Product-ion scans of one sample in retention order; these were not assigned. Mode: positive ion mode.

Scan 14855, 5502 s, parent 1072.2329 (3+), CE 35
- S 25-100%: 403.363, 415.130, 625.419, 736.242, 814.766, 894.897, 909.238, 910.417, 978.186, 1006.964, 1234.605, 1235.272, 1255.469, 1257.007, 1292.370, 1331.875, 1364.445
- M 5-25%: 597.578, 939.383, 1027.135, 1115.490, 1273.984, 1504.632

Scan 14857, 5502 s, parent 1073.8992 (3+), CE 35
- S 25-100%: 624.427, 706.069, 798.681, 840.461, 910.507, 911.296, 916.504, 934.312, 961.384, 969.531, 1003.045, 1033.192, 1034.226, 1043.786, 1055.305, 1057.009, 1104.858, 1211.695, 1222.015, 1222.714, 1261.936, 1294.573, 1350.523, 1351.508, 1357.974, 1410.761, 1515.695, 1677.539

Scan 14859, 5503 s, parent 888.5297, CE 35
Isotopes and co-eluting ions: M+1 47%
- S 25-100%: 529.425, 673.344
- M 5-25%: 511.433, 631.196, 632.495, 637.725, 655.372, 691.361, 835.539, 852.189
- W 0-5%: 437.329, 659.558, 814.705

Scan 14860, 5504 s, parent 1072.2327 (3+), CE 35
- S 25-100%: 379.146, 509.647, 576.621, 699.680, 716.732, 729.452, 732.786, 774.576, 845.234, 907.729, 957.187, 971.711, 1053.856, 1054.928, 1405.615, 1513.308
- M 5-25%: 303.225, 351.161, 615.219, 642.606, 725.434, 910.229, 936.163, 997.368, 1234.942, 1816.647, 1850.383

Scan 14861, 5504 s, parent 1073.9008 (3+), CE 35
- S 25-100%: 489.419, 687.243, 776.347, 909.886, 1000.329, 1032.772, 1033.618, 1034.494, 1054.779, 1217.584, 1219.196, 1221.709, 1236.519, 1239.974, 1261.562, 1350.353, 1406.734
- M 5-25%: 672.448, 688.459, 774.573, 835.452, 863.568, 868.800, 933.981, 934.812, 1216.790, 1234.809, 1449.846

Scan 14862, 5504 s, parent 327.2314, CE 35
- S 25-100%: 309.207
- M 5-25%: 159.121, 213.104, 227.044, 249.221, 291.280
- W 0-5%: 129.017, 142.981, 145.105, 155.103, 157.108, 169.122, 185.151, 187.100, 199.107, 211.074, 250.966, 253.141, 281.257

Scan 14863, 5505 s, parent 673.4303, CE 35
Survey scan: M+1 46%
- S 25-100%: 461.245, 637.417, 655.377
- M 5-25%: 225.258, 229.063, 267.150, 269.152, 293.221, 301.152, 333.402, 339.243, 351.362, 363.323, 365.204, 369.366, 386.882, 395.328, 443.406, 529.370, 552.326, 581.486, 587.278, 599.342, 600.797, 619.499, 625.258, 640.776, 656.100

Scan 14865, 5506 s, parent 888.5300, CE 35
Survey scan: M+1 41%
- S 25-100%: 529.471, 673.347
- M 5-25%: 437.202, 511.581, 631.559, 637.554, 655.531, 691.364, 835.418
- W 0-5%: 335.397, 659.316, 754.289

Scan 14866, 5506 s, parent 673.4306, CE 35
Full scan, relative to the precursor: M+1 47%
- S 25-100%: 369.343, 443.283, 461.335, 637.433, 655.356
- M 5-25%: 195.223, 269.232, 293.082, 301.345, 311.229, 335.390, 351.219, 387.306, 395.259, 405.146, 415.376, 479.371, 529.515, 545.421, 581.540, 585.334, 587.211, 595.337, 599.529, 613.455, 629.436, 641.327, 656.272

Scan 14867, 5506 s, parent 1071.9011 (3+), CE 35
- S 25-100%: 606.039, 725.602, 740.876, 743.537, 793.193, 814.317, 844.442, 1011.456, 1024.846, 1027.625, 1259.355
- M 5-25%: 403.757, 509.466, 633.781, 642.732, 801.324, 885.471, 908.212, 1039.828, 1234.899

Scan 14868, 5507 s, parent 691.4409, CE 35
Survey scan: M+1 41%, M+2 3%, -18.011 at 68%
- S 25-100%: 530.511, 638.513, 655.910, 673.744, 674.672
- M 5-25%: 267.246, 287.168, 292.935, 304.274, 323.258, 334.264, 337.349, 376.972, 396.166, 413.137, 455.801, 461.731, 462.803, 480.470, 482.011, 484.884, 503.474, 529.523, 546.331, 558.382, 618.797, 633.464, 657.276

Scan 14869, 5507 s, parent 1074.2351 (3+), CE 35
- S 25-100%: 399.259, 567.850, 675.286, 723.509, 752.997, 775.564, 777.031, 781.376, 798.536, 857.684, 960.641, 1043.512, 1044.670, 1055.830, 1056.489, 1093.132, 1098.604, 1106.135, 1118.860, 1212.719, 1223.042, 1258.328, 1350.071, 1357.740, 1359.403, 1472.925, 1548.345, 1549.038

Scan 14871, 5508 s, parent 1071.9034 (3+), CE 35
- S 25-100%: 662.149, 663.596, 669.347, 722.340, 783.003, 791.573, 921.824, 1034.848, 1054.536, 1056.452, 1456.601

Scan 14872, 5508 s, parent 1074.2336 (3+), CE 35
- S 25-100%: 409.540, 706.460, 753.464, 775.758, 858.597, 912.492, 915.113, 960.396, 961.567, 962.228, 1001.239, 1039.584, 1056.566, 1058.107, 1106.091, 1128.119, 1211.704, 1217.377, 1218.999, 1294.666, 1295.846, 1351.339, 1357.874, 1384.947, 1394.088, 1408.110, 1471.901, 1515.726

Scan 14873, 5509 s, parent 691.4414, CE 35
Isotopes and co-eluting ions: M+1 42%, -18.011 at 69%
- S 25-100%: 530.144, 530.782, 674.473
- M 5-25%: 267.236, 290.189, 318.266, 335.386, 350.823, 352.240, 358.330, 369.274, 383.340, 403.437, 423.166, 443.749, 446.496, 474.491, 526.380, 562.393, 599.379, 620.435, 637.264, 638.358, 642.225, 646.692, 655.754, 657.535, 673.504

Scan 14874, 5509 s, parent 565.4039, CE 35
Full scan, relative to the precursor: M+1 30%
- S 25-100%: 271.062, 433.061
- M 5-25%: 473.556, 547.508
- W 0-5%: 331.375

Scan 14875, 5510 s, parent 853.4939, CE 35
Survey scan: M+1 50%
- S 25-100%: 271.103, 519.247, 651.240
- M 5-25%: 285.928, 369.307, 395.428, 413.382, 467.245, 475.246, 479.391, 533.266, 575.244, 609.261, 625.555, 683.476, 693.201, 721.060, 721.778, 723.541, 725.434, 739.752, 781.519, 837.524
- W 0-5%: 335.215, 377.347, 555.566, 639.023, 838.801

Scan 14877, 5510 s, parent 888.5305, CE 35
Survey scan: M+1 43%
- S 25-100%: 529.439, 530.471, 674.453
- M 5-25%: 335.165, 372.218, 405.461, 495.239, 538.812, 582.309, 614.462, 630.422, 656.475, 673.466, 773.145, 784.975, 799.592, 831.507, 835.750, 853.170, 871.541
- W 0-5%: 602.466, 638.429, 665.413, 683.479, 699.501, 707.122, 779.957, 843.696

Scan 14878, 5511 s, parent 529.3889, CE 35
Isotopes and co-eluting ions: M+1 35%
- S 25-100%: 437.443, 455.376, 511.355
- M 5-25%: 149.179, 159.153, 173.140, 177.118, 187.223, 195.094, 261.182, 313.363, 317.316, 343.419, 417.306, 419.448, 445.133, 473.307, 475.527, 493.319, 512.497
- W 0-5%: 237.209, 251.231, 253.159, 299.269, 315.137, 349.170, 367.221, 395.455

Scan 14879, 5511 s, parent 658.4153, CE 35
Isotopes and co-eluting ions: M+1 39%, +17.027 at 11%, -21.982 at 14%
- S 25-100%: 461.370, 479.305, 640.450
- M 5-25%: 335.223, 443.254, 517.391, 560.605, 598.575, 605.425, 612.359, 622.540, 623.314, 641.321
- W 0-5%: 201.187, 405.168, 444.358

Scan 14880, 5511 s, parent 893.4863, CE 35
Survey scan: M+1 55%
- S 25-100%: 681.371, 682.425
- M 5-25%: 615.370, 616.468, 732.531
- W 0-5%: 520.413

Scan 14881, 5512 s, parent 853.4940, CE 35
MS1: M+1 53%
- S 25-100%: 262.956, 270.984, 337.146, 477.166, 515.448, 519.180, 547.461, 579.295, 637.406, 651.206, 663.764, 665.938, 683.759, 767.387, 809.856, 823.309, 837.055
- M 5-25%: 339.332, 369.323, 385.192, 419.260, 465.277, 475.307, 482.964, 489.385, 656.034, 658.552, 795.512

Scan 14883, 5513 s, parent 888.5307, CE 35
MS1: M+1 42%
- S 25-100%: 529.422, 530.366, 674.356
- M 5-25%: 392.352, 455.454, 462.677, 512.543, 548.445, 596.377, 614.546, 635.496, 656.198, 666.321, 673.665, 722.356, 803.229, 811.241, 813.735, 836.265, 845.651, 852.281, 853.078, 854.107, 871.341
- W 0-5%: 484.218, 595.457, 720.506, 755.344

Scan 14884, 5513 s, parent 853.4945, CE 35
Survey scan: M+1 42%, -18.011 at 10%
- S 25-100%: 573.369, 693.060, 697.644, 731.156, 835.588
- M 5-25%: 261.199, 301.261, 349.020, 351.356, 369.437, 395.183, 433.385, 479.380, 497.584, 503.491, 519.613, 529.552, 561.390, 583.029, 602.158, 647.290, 673.150, 739.511, 741.863, 773.798, 782.968, 793.323, 809.636

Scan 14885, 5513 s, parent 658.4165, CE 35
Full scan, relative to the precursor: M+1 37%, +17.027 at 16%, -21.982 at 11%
- S 25-100%: 461.361, 479.291
- M 5-25%: 201.177, 335.275, 443.434, 517.366, 605.438, 623.161, 640.477, 641.494
- W 0-5%: 369.328, 389.445, 421.367, 475.514, 591.835, 599.912, 639.747

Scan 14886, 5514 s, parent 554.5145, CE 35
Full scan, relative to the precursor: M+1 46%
- S 25-100%: 536.446
- M 5-25%: 280.325, 518.544

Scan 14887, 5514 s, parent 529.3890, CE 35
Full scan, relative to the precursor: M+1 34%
- S 25-100%: 437.358, 455.439, 511.441
- M 5-25%: 159.020, 173.088, 184.873, 187.166, 195.098, 213.120, 251.072, 253.233, 313.261, 317.339, 339.260, 341.168, 351.308, 379.424, 395.184, 401.483, 403.299, 419.382, 473.411, 475.389, 485.335, 493.309
- W 0-5%: 235.244, 355.117, 423.228

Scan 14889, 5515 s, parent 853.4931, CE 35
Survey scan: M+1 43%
- S 25-100%: 575.247, 691.400, 705.594, 835.372
- M 5-25%: 250.977, 320.981, 342.282, 437.408, 446.448, 463.342, 483.277, 521.340, 545.445, 547.223, 553.047, 559.044, 560.737, 585.495, 618.579, 637.432, 641.142, 671.507, 673.303, 680.475, 685.152, 728.065, 733.644, 771.885

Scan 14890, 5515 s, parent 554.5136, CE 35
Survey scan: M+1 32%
- S 25-100%: 536.449
- M 5-25%: 518.475

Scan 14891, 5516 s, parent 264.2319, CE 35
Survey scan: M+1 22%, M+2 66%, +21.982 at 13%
- S 25-100%: 205.164
- M 5-25%: 114.110, 123.132, 149.074, 246.187
- W 0-5%: 109.050, 208.135, 222.112

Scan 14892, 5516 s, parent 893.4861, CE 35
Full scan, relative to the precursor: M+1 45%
- S 25-100%: 616.321, 681.375, 682.503
- M 5-25%: 615.338, 732.689
- W 0-5%: 520.321, 683.520, 732.047

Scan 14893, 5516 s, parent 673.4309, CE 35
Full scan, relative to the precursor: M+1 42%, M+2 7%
- S 25-100%: 638.646, 656.402
- M 5-25%: 226.069, 267.105, 269.221, 270.068, 296.045, 310.330, 312.967, 331.396, 340.710, 369.240, 373.423, 388.401, 396.372, 426.273, 459.490, 461.274, 462.456, 528.457, 530.057, 533.382, 588.339, 596.353, 620.461, 630.325, 644.619, 657.288

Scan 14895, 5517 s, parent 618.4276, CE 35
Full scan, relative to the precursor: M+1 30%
- S 25-100%: 221.177, 233.141, 255.232, 399.401, 490.257, 582.305, 600.225
- M 5-25%: 197.219, 225.059, 234.157, 237.257, 247.259, 285.160, 305.256, 309.378, 310.971, 337.416, 345.250, 360.111, 361.234, 383.454, 414.300, 427.365, 438.478, 457.555, 507.932, 564.529, 567.508

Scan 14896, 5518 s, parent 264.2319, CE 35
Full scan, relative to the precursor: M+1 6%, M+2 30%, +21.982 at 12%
- S 25-100%: 205.148
- M 5-25%: 108.901, 113.930, 123.145, 149.090, 246.233
- W 0-5%: 95.117, 206.163, 222.035

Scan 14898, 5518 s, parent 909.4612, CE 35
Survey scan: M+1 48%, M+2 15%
- S 25-100%: 698.408
- M 5-25%: 277.228, 615.914, 631.340, 632.319, 697.534, 835.969, 891.861, 892.469, 896.397
- W 0-5%: 682.772, 699.439, 876.659

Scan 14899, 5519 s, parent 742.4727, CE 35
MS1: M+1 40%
- S 25-100%: 512.905, 527.516, 545.510, 723.832, 724.632
- M 5-25%: 378.322, 404.202, 408.795, 429.098, 440.307, 477.215, 479.284, 491.103, 499.439, 505.314, 543.442, 546.589, 559.514, 563.504, 598.308, 600.200, 605.508, 654.311, 689.699, 692.352, 703.601, 707.047, 725.286

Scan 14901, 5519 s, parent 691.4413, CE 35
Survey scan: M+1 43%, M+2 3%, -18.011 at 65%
- S 25-100%: 529.372, 655.518, 673.372
- M 5-25%: 267.190, 269.262, 317.362, 335.258, 337.261, 357.197, 387.331, 391.314, 405.292, 413.121, 421.380, 425.255, 527.452, 547.426, 561.116, 637.488
- W 0-5%: 261.104, 377.272, 443.537, 519.662, 521.152, 609.467, 619.601, 627.313, 645.067

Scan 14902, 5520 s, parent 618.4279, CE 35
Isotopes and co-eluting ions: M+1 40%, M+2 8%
- S 25-100%: 582.321, 600.194
- M 5-25%: 211.140, 221.125, 225.141, 233.169, 237.129, 261.060, 263.051, 265.178, 285.214, 299.243, 300.298, 318.232, 345.398, 364.238, 381.470, 383.349, 399.401, 414.349, 429.319, 439.427, 490.293, 526.477, 549.325, 564.270, 567.522, 583.104

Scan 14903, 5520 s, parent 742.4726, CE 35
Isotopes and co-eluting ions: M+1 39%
- S 25-100%: 527.253, 545.399, 689.492, 724.133
- M 5-25%: 283.271, 365.150, 410.436, 413.000, 429.371, 443.112, 457.454, 517.292, 543.311, 549.130, 551.544, 587.142, 594.510, 649.416, 660.923, 671.362, 683.354, 698.598, 700.081, 706.841, 711.361, 712.396, 722.831, 727.167

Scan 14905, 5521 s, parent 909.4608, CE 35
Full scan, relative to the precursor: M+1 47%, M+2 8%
- S 25-100%: 631.315, 632.321, 697.473, 698.411
- M 5-25%: 318.195, 322.296, 396.280, 497.312, 589.044, 600.357, 650.182, 693.775, 712.395, 715.209, 748.427, 775.647, 776.759, 850.153, 851.638, 880.289, 889.643, 892.502
- W 0-5%: 435.907, 462.814, 699.296, 809.900, 882.422

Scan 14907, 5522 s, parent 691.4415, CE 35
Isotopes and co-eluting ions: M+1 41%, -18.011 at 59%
- S 25-100%: 529.554, 655.431, 673.398
- M 5-25%: 267.318, 269.323, 297.234, 315.276, 335.281, 337.355, 351.359, 411.302, 413.302, 437.221, 455.413, 459.451, 461.276, 473.482, 479.336, 491.479, 511.311, 527.407, 545.230, 547.165, 613.436, 637.410
- W 0-5%: 213.134, 445.317, 483.406

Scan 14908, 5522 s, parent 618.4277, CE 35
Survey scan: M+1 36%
- S 25-100%: 583.337, 601.374
- M 5-25%: 181.025, 219.175, 223.091, 231.989, 234.130, 256.122, 285.297, 299.019, 323.059, 336.229, 341.185, 364.826, 366.323, 383.044, 403.495, 433.504, 473.510, 476.379, 491.296, 541.165, 559.380, 561.528, 565.207, 568.404, 573.171, 600.697

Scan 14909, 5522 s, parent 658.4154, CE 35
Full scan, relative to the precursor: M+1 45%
- S 25-100%: 462.467, 480.411, 641.356
- M 5-25%: 201.015, 262.226, 311.255, 335.315, 336.167, 349.667, 417.322, 436.471, 444.380, 479.453, 518.406, 606.535, 627.425
- W 0-5%: 267.204, 298.883, 351.197, 357.116, 367.353, 383.117, 393.191, 449.393, 499.308, 569.475, 574.380, 649.926

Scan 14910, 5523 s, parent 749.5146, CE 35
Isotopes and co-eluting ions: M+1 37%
- S 25-100%: 523.376, 657.438
- M 5-25%: 287.230, 311.987, 317.218, 379.384, 407.364, 470.256, 471.185, 597.419, 615.493, 731.073, 731.679
- W 0-5%: 265.026, 283.113, 312.898, 329.078, 377.170, 389.430, 469.375, 519.516, 555.464, 579.212, 637.445

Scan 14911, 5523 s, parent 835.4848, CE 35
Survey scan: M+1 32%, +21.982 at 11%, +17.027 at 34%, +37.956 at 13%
- S 25-100%: 637.302, 673.380, 767.790, 817.360
- M 5-25%: 269.235, 283.034, 320.968, 335.215, 361.404, 375.115, 405.060, 431.418, 439.342, 491.096, 529.268, 585.557, 599.427, 611.463, 621.185, 655.490, 701.331, 709.599, 725.778, 747.356, 749.257, 773.746, 775.694, 799.483

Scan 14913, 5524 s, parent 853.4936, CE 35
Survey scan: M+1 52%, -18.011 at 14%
- S 25-100%: 592.413, 720.403, 726.923, 836.454
- M 5-25%: 275.268, 334.995, 394.347, 422.483, 477.239, 482.315, 526.530, 538.120, 608.149, 622.241, 626.705, 639.215, 692.150, 780.533, 794.327, 810.305, 822.603

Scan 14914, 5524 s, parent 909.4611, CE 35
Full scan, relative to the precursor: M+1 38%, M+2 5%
- S 25-100%: 631.341, 697.441
- M 5-25%: 443.010, 747.532
- W 0-5%: 303.316, 531.253, 649.153, 775.586

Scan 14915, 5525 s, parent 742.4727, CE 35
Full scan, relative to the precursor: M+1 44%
- S 25-100%: 479.374, 528.354, 610.968, 631.138, 690.445, 692.783, 725.387
- M 5-25%: 245.277, 269.045, 295.032, 351.247, 437.267, 467.453, 469.421, 476.880, 481.580, 507.224, 522.366, 541.428, 545.176, 556.302, 598.801, 646.907, 683.423, 684.227, 696.372, 697.361, 711.478

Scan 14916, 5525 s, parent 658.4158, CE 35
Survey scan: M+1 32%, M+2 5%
- S 25-100%: 461.497, 462.490, 479.913
- M 5-25%: 335.249, 444.422, 606.334, 618.314, 624.389, 641.289, 642.487
- W 0-5%: 202.085, 265.105, 370.325, 399.171, 421.233, 425.774, 449.209, 471.931, 480.561, 485.241, 518.219, 530.138, 627.304

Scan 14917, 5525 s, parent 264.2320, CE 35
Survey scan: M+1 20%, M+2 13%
- S 25-100%: 206.088, 209.062, 223.108, 247.192
- M 5-25%: 95.023, 97.116, 109.126, 120.921, 123.020, 150.926, 157.050, 159.059, 161.075, 169.016, 174.868, 183.079, 189.044, 195.117, 197.210, 207.163, 219.117, 229.204, 249.151, 250.137
- W 0-5%: 107.140, 118.982, 177.211, 190.986

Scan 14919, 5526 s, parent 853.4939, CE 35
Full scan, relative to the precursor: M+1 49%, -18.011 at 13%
- S 25-100%: 414.258, 419.142, 491.101, 529.635, 592.404, 599.544, 607.341, 608.650, 639.371, 643.638, 682.063, 692.269, 754.721, 794.461, 836.313
- M 5-25%: 299.128, 396.316, 397.865, 449.462, 492.436, 518.406, 520.588, 522.323, 533.876, 610.307, 719.289, 777.544, 825.701

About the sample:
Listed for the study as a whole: Petroselinum crispum, blank sample
Mass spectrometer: LTQ-FT (Thermo Fisher Scientific)
Run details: organism: Petroselinum crispum; treatment: greenhouse grown, 34S labeled; cultivar: Paramount
Data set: LC-MS analysis of parsley
Repository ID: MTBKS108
